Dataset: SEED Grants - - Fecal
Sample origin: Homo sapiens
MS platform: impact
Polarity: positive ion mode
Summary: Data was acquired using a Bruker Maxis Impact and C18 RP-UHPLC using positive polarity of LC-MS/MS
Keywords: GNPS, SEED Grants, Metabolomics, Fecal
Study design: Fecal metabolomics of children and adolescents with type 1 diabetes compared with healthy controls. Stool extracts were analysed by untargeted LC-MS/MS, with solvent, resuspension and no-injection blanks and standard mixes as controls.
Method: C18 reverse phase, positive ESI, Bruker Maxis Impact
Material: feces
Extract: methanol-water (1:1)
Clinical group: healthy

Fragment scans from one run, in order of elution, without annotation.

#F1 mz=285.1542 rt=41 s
(83.059 20), (98.061 15), (100.076 19), (101.059 12), (114.067 19), (124.087 55), (125.069 17), (126.092 14), (142.096 15), (165.103 12), (180.101 13), (183.114 57), (197.130 17), (222.126 12), (223.145 12), (249.159 12), (266.186 21), (267.142 14), (267.169 14), (283.135 23), (283.166 100), (285.155 91)

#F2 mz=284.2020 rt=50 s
(81.045 21), (83.061 25), (95.061 17), (100.077 23), (101.060 28), (107.060 25), (123.045 17), (124.087 100), (125.072 63), (137.060 15), (142.098 53), (164.072 20), (165.055 76), (176.108 21), (180.102 18), (183.113 67), (205.133 30), (223.147 21), (248.176 32), (265.154 22), (266.186 78), (282.175 17)

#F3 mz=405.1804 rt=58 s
(143.108 3), (156.067 2), (180.089 4), (181.055 8), (188.072 2), (199.064 36), (200.068 4), (207.057 3), (215.063 3), (217.076 100), (218.079 10), (227.059 9), (235.086 34), (236.090 5), (245.030 3), (245.070 79), (246.074 12), (263.080 33), (264.083 3), (277.098 3), (341.165 3), (403.202 2)

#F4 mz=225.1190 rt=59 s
(105.035 10), (114.092 98), (118.052 5), (124.076 6), (125.066 5), (126.055 8), (134.098 5), (135.091 4), (136.077 7), (138.091 4), (140.083 7), (147.093 4), (149.060 9), (152.079 5), (161.108 100), (162.114 7), (163.073 5), (179.119 4), (190.095 4), (207.115 24), (208.108 7), (223.144 9)

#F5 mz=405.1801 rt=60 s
(141.023 3), (143.103 3), (181.051 7), (182.053 2), (188.073 2), (199.032 2), (199.065 47), (200.066 4), (205.096 2), (217.075 100), (218.077 8), (227.062 10), (235.085 35), (236.089 7), (245.071 87), (246.072 8), (247.074 3), (251.079 3), (263.081 31), (264.086 5), (341.163 5), (403.156 3)

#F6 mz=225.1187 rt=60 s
(101.061 3), (105.037 6), (105.071 5), (107.061 6), (114.092 100), (115.094 3), (122.096 5), (124.075 14), (125.071 8), (126.056 14), (140.083 7), (148.078 3), (149.063 4), (152.084 3), (161.108 98), (162.109 6), (190.095 3), (205.140 3), (207.113 28), (208.110 13), (223.152 6), (225.122 6)

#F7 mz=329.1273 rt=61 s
(105.035 31), (143.039 9), (149.060 100), (150.063 9), (169.017 9), (179.060 7), (183.102 8), (187.029 29), (199.066 9), (205.038 38), (209.129 10), (217.075 18), (223.051 8), (235.143 9), (253.156 16), (265.157 10), (277.153 11), (283.165 6), (295.165 9), (311.199 7), (313.175 9), (327.189 22)

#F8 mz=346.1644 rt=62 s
(102.093 10), (105.033 8), (163.074 9), (168.083 8), (180.086 7), (183.100 39), (184.102 33), (185.082 20), (186.090 25), (187.100 8), (203.083 5), (205.085 5), (217.074 8), (233.080 12), (246.111 6), (247.116 5), (284.129 25), (285.137 100), (286.142 24), (287.140 6), (344.180 8), (346.166 86)

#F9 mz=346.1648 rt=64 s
(101.060 10), (102.090 8), (105.032 7), (114.091 7), (151.077 8), (156.082 7), (167.080 9), (168.080 11), (183.098 29), (184.079 13), (184.101 23), (185.084 18), (186.096 17), (187.091 7), (215.107 7), (233.080 15), (246.114 22), (284.129 28), (285.135 100), (286.142 23), (344.179 12), (346.163 86)

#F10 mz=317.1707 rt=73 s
(101.060 6), (105.034 35), (110.070 4), (111.073 3), (115.038 4), (126.090 8), (127.041 4), (138.090 6), (149.059 100), (150.063 7), (154.123 8), (155.119 9), (157.083 4), (159.065 7), (172.135 19), (176.089 4), (179.121 3), (201.105 3), (216.124 11), (297.180 4), (315.167 10), (315.191 11)

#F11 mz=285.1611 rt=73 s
(101.061 12), (110.098 8), (114.090 13), (134.098 10), (136.076 8), (140.080 12), (146.095 9), (156.103 10), (159.118 8), (176.107 17), (180.104 10), (185.052 8), (187.110 8), (191.061 8), (192.103 14), (217.076 11), (239.152 10), (249.161 10), (265.155 9), (267.141 10), (283.159 13), (285.157 100)

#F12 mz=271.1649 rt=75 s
(91.055 6), (94.066 8), (98.095 9), (101.061 6), (107.052 7), (108.078 9), (110.060 6), (114.065 9), (114.091 8), (123.044 7), (125.068 6), (126.093 6), (136.077 16), (154.086 12), (156.102 9), (171.115 10), (207.152 6), (233.132 6), (235.145 12), (253.155 10), (269.148 15), (271.165 100)

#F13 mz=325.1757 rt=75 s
(101.061 19), (125.073 42), (139.041 8), (146.061 8), (181.051 8), (189.104 9), (207.114 29), (225.124 70), (226.126 9), (232.031 7), (233.036 35), (246.048 21), (261.032 26), (263.999 8), (265.005 9), (279.024 9), (279.996 25), (289.157 8), (308.031 13), (323.111 7), (323.170 11), (325.176 100)

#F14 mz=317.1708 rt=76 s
(87.044 4), (95.051 3), (99.045 3), (101.060 8), (105.034 41), (115.040 5), (126.091 7), (127.039 4), (138.092 10), (149.060 100), (150.063 12), (154.121 10), (155.118 10), (159.067 5), (164.104 4), (172.134 17), (176.092 6), (185.083 4), (201.099 5), (216.124 18), (315.166 6), (315.193 14)

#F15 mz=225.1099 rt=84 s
(105.034 19), (105.071 7), (107.050 5), (111.046 5), (116.050 4), (119.052 5), (123.083 4), (124.077 9), (125.076 6), (126.053 7), (134.062 6), (144.045 8), (148.078 4), (149.060 8), (149.096 4), (161.069 5), (162.054 100), (163.059 5), (181.142 10), (223.096 7), (223.143 9), (225.108 7)

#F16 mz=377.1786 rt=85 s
(123.045 3), (140.046 14), (155.071 9), (156.103 9), (162.059 6), (169.086 3), (181.046 3), (181.085 5), (183.100 7), (184.105 3), (199.062 14), (199.096 5), (208.062 3), (217.109 3), (223.092 5), (242.116 3), (259.116 4), (279.108 3), (282.029 6), (375.163 3), (377.178 100)

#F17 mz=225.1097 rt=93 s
(105.034 7), (105.071 6), (116.049 7), (123.079 3), (124.077 3), (125.082 4), (126.056 5), (134.062 11), (144.046 13), (149.056 7), (149.098 3), (162.055 100), (163.060 10), (192.036 4), (202.018 4), (208.030 4), (208.060 10), (210.045 10), (215.062 3), (220.030 7), (223.095 5), (225.110 6)

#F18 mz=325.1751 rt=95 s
(101.060 7), (134.060 9), (151.079 7), (162.014 21), (162.055 51), (189.104 17), (207.112 100), (208.115 13), (215.054 12), (220.120 12), (225.121 14), (233.012 44), (239.061 11), (246.046 9), (247.027 14), (257.070 19), (261.009 29), (264.016 8), (279.995 10), (282.028 19), (323.168 9), (325.176 94)

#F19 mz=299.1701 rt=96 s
(83.052 5), (97.077 7), (114.067 7), (136.086 5), (141.065 7), (154.096 5), (162.056 14), (164.081 5), (172.108 5), (178.098 11), (180.098 5), (183.109 5), (184.042 5), (197.129 8), (209.120 5), (213.132 7), (279.138 5), (281.158 10), (282.033 9), (297.142 20), (297.181 33), (299.172 100)

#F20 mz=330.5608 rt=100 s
(103.038 7), (105.034 24), (149.060 100), (150.064 8), (162.056 49), (163.059 5), (167.074 4), (190.049 4), (192.036 3), (202.018 4), (208.061 5), (210.044 4), (220.028 9), (228.055 3), (236.022 4), (238.037 9), (256.049 8), (264.019 14), (282.028 31), (283.031 3), (300.037 5), (328.135 5)

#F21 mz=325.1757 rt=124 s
(82.065 2), (101.060 7), (103.040 3), (107.061 5), (184.042 6), (189.102 13), (190.104 2), (207.113 100), (208.115 11), (225.124 7), (323.170 2), (325.175 74)

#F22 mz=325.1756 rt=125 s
(82.065 4), (83.049 3), (101.060 5), (103.039 4), (107.061 7), (184.044 6), (189.102 17), (190.102 2), (207.113 100), (208.115 12), (225.125 8), (323.157 2), (325.176 78)

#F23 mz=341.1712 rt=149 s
(83.049 4), (101.060 4), (105.033 10), (112.075 5), (123.056 4), (146.059 4), (161.073 5), (163.076 8), (177.105 7), (180.065 4), (181.052 3), (187.086 13), (205.098 38), (206.097 3), (223.109 4), (241.118 21), (242.115 3), (321.181 5), (323.158 4), (339.153 8), (339.190 15), (341.170 100)

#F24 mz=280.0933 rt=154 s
(92.050 35), (93.055 4), (95.061 5), (107.061 2), (108.044 61), (109.048 4), (110.060 5), (120.055 3), (122.071 9), (123.079 4), (124.087 100), (125.074 3), (125.089 8), (156.011 48), (157.014 5), (186.033 15), (204.044 64), (205.046 7), (206.041 3), (213.113 20), (214.117 4), (280.094 3)

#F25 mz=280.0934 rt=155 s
(92.050 35), (93.055 4), (95.060 5), (107.060 2), (108.044 59), (109.048 4), (110.060 5), (120.055 2), (122.071 8), (123.079 4), (124.087 100), (125.072 3), (125.089 8), (156.011 50), (157.014 4), (186.033 16), (204.044 61), (205.045 6), (206.040 3), (213.113 20), (214.116 3), (280.093 2)

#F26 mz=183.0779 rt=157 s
(98.975 7), (100.990 53), (113.036 25), (117.041 8), (119.001 60), (122.040 9), (123.082 7), (124.991 8), (126.045 34), (135.048 9), (137.012 30), (139.052 33), (143.001 12), (145.018 52), (148.056 13), (155.023 10), (161.014 13), (161.066 27), (163.028 100), (179.023 8), (181.037 46), (183.079 12)

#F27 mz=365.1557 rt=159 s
(305.157 35), (306.160 4), (363.162 100)

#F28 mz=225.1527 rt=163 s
(91.054 4), (95.059 8), (95.085 4), (96.068 18), (97.073 4), (109.076 11), (110.083 7), (119.084 3), (123.092 4), (135.094 3), (137.107 5), (149.103 2), (154.065 11), (161.105 4), (165.138 3), (179.119 5), (179.155 28), (181.076 25), (199.086 23), (207.149 100), (208.153 5), (223.146 3)

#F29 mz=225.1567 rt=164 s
(95.060 8), (96.068 26), (109.076 17), (110.084 4), (123.090 2), (136.099 2), (151.124 2), (154.065 28), (155.064 4), (179.154 32), (180.067 2), (180.158 2), (181.076 73), (182.079 4), (199.087 62), (200.090 4), (207.149 100), (208.152 9), (225.160 22)

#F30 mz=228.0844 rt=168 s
(153.057 3), (154.065 44), (155.065 9), (179.060 3), (180.067 2), (181.076 100), (182.079 17), (199.087 92), (200.090 18)
